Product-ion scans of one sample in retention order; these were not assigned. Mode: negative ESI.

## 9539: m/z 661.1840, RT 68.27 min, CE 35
626.253 999

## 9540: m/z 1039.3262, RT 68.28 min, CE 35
311.112 65
551.273 118
727.390 999
845.357 110
863.265 921
871.292 53
889.331 77

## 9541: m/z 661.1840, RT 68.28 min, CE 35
625.296 999
626.693 51
627.410 253

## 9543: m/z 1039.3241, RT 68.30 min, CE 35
311.199 74
533.316 94
551.307 152
683.223 64
713.328 63
727.360 999
845.290 109
863.385 980
1020.536 79

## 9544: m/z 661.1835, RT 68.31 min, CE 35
625.289 999
627.253 289

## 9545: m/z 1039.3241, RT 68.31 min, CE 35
311.327 89
552.126 81
714.161 97
727.300 569
728.341 872
845.462 163
846.423 169
863.353 360
864.304 999
890.285 105

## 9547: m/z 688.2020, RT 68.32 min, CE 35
360.098 50
503.457 87
538.044 47
627.267 999
644.084 49

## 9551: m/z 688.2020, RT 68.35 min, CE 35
563.948 74
571.390 49
625.184 67
627.277 999
645.663 52
656.497 40
671.795 93
672.688 51

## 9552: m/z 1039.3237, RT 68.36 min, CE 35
503.296 180
551.366 143
552.465 99
662.626 125
683.380 122
714.364 100
727.275 691
728.172 926
863.316 351
864.234 999

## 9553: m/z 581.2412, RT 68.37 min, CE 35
239.213 60
253.014 98
285.282 151
452.286 41
537.257 999

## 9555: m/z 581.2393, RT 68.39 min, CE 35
253.142 123
285.271 192
537.405 999
563.412 52

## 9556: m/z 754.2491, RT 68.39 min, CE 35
463.040 123
497.394 122
625.326 183
626.303 999
687.274 112
688.439 110
695.484 127
709.003 642
711.395 120
736.720 155

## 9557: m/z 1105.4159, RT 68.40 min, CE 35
713.516 148
714.418 178
910.391 309
924.359 106
964.285 231
1057.905 287
1058.561 427
1070.251 225
1087.808 593
1088.562 999

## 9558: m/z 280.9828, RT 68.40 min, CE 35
191.036 157
210.042 117
219.162 194
234.971 317
237.069 636
254.926 86
262.296 131
263.155 842
264.950 999
266.227 90

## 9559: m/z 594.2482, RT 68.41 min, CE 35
321.142 173
416.334 386
460.187 184
488.892 180
510.445 425
518.356 370
544.294 905
562.008 210
575.887 999
576.512 345

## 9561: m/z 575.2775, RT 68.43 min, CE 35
359.373 999
446.103 163
457.138 86
531.229 162
557.135 105

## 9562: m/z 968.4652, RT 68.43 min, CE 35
564.346 999
710.230 638
756.315 228
779.289 289
790.398 121
810.351 142
914.930 121
924.406 184
949.970 281
961.011 167

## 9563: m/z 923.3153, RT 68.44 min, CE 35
352.864 299
389.106 139
533.175 100
551.243 387
727.448 226
775.662 94
875.308 116
904.967 999
905.573 199
907.889 100

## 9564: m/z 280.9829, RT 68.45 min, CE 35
96.909 124
167.015 154
193.013 124
225.110 90
234.868 780
236.967 999
237.892 89
249.126 105
263.189 777
265.009 897

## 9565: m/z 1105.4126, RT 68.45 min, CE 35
713.366 287
714.411 208
862.763 48
910.382 187
924.971 43
964.344 87
1058.371 314
1070.552 256
1086.110 69
1088.420 999

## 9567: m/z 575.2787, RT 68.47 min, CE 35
215.042 59
359.272 999
445.863 70
446.471 42
457.204 52
557.223 46

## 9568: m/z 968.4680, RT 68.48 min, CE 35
288.082 218
291.274 121
305.674 213
564.333 999
694.759 130
762.295 144
848.069 125
906.490 122
950.330 353
951.482 140

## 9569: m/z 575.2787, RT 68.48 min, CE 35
215.096 180
359.389 425
360.330 999
446.155 54
447.051 301
453.974 47
498.139 51
532.158 77
540.199 70
558.490 125

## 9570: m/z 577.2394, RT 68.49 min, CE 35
302.259 962
316.213 348
359.383 426
360.358 970
361.367 844
388.393 440
406.148 323
517.191 859
533.281 999
559.619 366

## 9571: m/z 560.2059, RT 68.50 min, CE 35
306.050 247
309.370 159
390.382 125
431.513 117
482.444 235
498.162 322
513.814 169
516.156 919
526.513 123
542.281 999

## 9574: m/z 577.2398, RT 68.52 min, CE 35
302.374 613
359.216 524
360.241 919
361.374 799
373.150 278
376.206 599
406.057 470
515.111 270
517.323 999
533.333 698

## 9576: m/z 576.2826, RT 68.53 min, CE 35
178.831 41
215.045 82
359.316 759
360.389 999
447.051 426
530.255 96
532.322 268
558.269 182

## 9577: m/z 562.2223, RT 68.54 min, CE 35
269.127 999
358.377 148
426.327 92
431.221 95
436.107 111
443.086 176
484.154 99
516.349 124
518.243 203
544.201 358

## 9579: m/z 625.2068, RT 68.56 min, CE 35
282.102 55
341.113 200
367.247 150
461.206 999
505.091 134

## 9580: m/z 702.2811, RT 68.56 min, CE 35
325.257 82
339.102 210
357.269 999
444.248 182
571.441 60
615.343 719
658.460 98

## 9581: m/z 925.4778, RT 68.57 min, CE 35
455.385 358
523.527 178
537.416 369
549.483 999
551.598 356
569.597 423
595.499 217
731.606 254
745.487 714
793.476 186

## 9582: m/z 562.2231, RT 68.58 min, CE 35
269.174 999
306.366 129
431.180 185
436.304 142
475.441 114
484.343 151
510.421 140
516.252 179
518.407 147
544.264 412

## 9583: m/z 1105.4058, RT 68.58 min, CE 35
713.301 201
725.428 116
727.634 58
909.280 208
921.041 43
963.476 337
1057.423 347
1069.468 172
1087.319 999

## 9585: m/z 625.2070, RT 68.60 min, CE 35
282.230 82
341.210 220
367.182 106
429.274 43
461.217 999
505.106 124

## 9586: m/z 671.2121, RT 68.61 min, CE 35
278.263 466
339.200 253
447.158 341
462.559 398
594.730 230
598.818 230
627.348 999
634.976 365
639.616 410
653.102 570

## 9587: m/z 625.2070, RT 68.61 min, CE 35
282.161 80
341.086 178
367.154 105
429.356 43
461.234 999
462.193 271
505.127 167

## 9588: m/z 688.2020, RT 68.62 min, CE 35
430.161 41
528.111 51
625.306 999
642.146 162
644.465 62

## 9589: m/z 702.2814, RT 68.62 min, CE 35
325.235 80
339.193 221
357.131 999
358.224 408
444.067 133
445.321 65
572.249 70
615.272 448
616.294 473
684.592 54

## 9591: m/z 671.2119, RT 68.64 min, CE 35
395.187 197
471.046 197
541.540 145
570.098 206
575.261 292
625.181 188
627.043 236
635.636 372
649.373 193
653.230 999

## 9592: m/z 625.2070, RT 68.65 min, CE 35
282.134 77
341.071 177
342.205 43
367.195 87
461.227 999
462.226 294
505.120 164
506.151 55

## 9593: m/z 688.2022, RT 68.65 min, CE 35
430.115 170
517.368 47
623.543 99
625.322 999
641.766 142
642.370 78
644.940 96
648.971 70
655.852 56
670.332 64

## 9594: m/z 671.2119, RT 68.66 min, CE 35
307.370 916
308.155 433
341.211 396
474.088 617
543.005 498
604.139 381
628.067 409
640.186 839
649.878 999
653.970 575

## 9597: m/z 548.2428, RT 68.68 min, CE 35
254.115 101
272.172 77
288.187 105
306.099 999

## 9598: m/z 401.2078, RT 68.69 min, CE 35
165.106 56
274.311 68
314.289 42
357.299 999

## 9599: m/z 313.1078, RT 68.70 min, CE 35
179.105 40
193.019 999
295.256 43

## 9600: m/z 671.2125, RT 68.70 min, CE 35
307.224 612
378.266 477
459.051 484
510.193 999
592.329 524
608.845 587
625.561 510
628.166 661
640.422 797
654.132 998

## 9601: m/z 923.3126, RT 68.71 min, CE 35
327.236 194
389.397 387
533.250 293
551.275 507
726.131 280
727.466 403
781.457 242
875.452 209
893.246 459
905.320 999

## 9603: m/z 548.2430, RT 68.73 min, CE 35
254.112 75
272.169 47
288.131 48
306.086 999

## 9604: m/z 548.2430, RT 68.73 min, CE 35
254.183 59
255.117 65
272.139 78
288.227 46
289.042 48
306.091 999
307.131 600

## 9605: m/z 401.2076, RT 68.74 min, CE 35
272.269 40
274.230 83
314.344 43
355.315 53
357.287 999

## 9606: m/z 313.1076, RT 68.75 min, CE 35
179.074 57
192.996 999

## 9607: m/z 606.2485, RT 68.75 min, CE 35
269.061 117
270.141 190
306.059 53
474.319 59
528.398 108
544.379 48
546.170 119
562.252 999
564.290 214
588.322 298

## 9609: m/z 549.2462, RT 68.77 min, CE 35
254.050 65
255.205 45
272.136 67
289.068 41
306.079 999
307.070 717

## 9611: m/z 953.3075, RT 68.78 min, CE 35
589.162 126
633.232 115
693.158 331
711.227 999
799.503 109
815.523 74
875.319 176
908.609 149
909.355 411
935.501 165

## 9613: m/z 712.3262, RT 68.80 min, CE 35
254.215 207
306.096 999
378.314 235
468.001 731
550.307 280
591.764 503
622.451 180
647.193 332
681.711 179
694.355 293

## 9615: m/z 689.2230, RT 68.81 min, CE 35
381.410 658
430.199 745
431.291 669
581.240 954
642.527 854
645.385 999
648.731 633
657.393 919
670.490 661
671.371 641

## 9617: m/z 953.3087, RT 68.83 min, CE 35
583.181 75
601.392 74
633.353 95
659.139 111
693.101 182
711.305 999
799.335 108
875.311 67
909.310 190
935.292 120

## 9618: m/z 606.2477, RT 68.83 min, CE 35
269.119 305
270.048 180
306.161 192
348.212 130
528.279 144
546.341 340
562.318 999
564.281 270
587.170 94
588.373 523

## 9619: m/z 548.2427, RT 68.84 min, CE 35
254.175 91
272.139 56
290.196 56
306.122 343
307.074 409
308.095 999

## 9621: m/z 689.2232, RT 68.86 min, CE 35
523.601 440
581.386 506
583.151 442
593.311 409
626.258 540
642.711 668
643.840 460
653.322 999
656.674 411
659.596 536

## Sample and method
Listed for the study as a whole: Petroselinum crispum, blank sample
Acquired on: LTQ-FT (Thermo Fisher Scientific)
This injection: treatment: cultivation shelf grown; cultivar: Paramount; organism: Petroselinum crispum
Dataset: LC-MS analysis of parsley
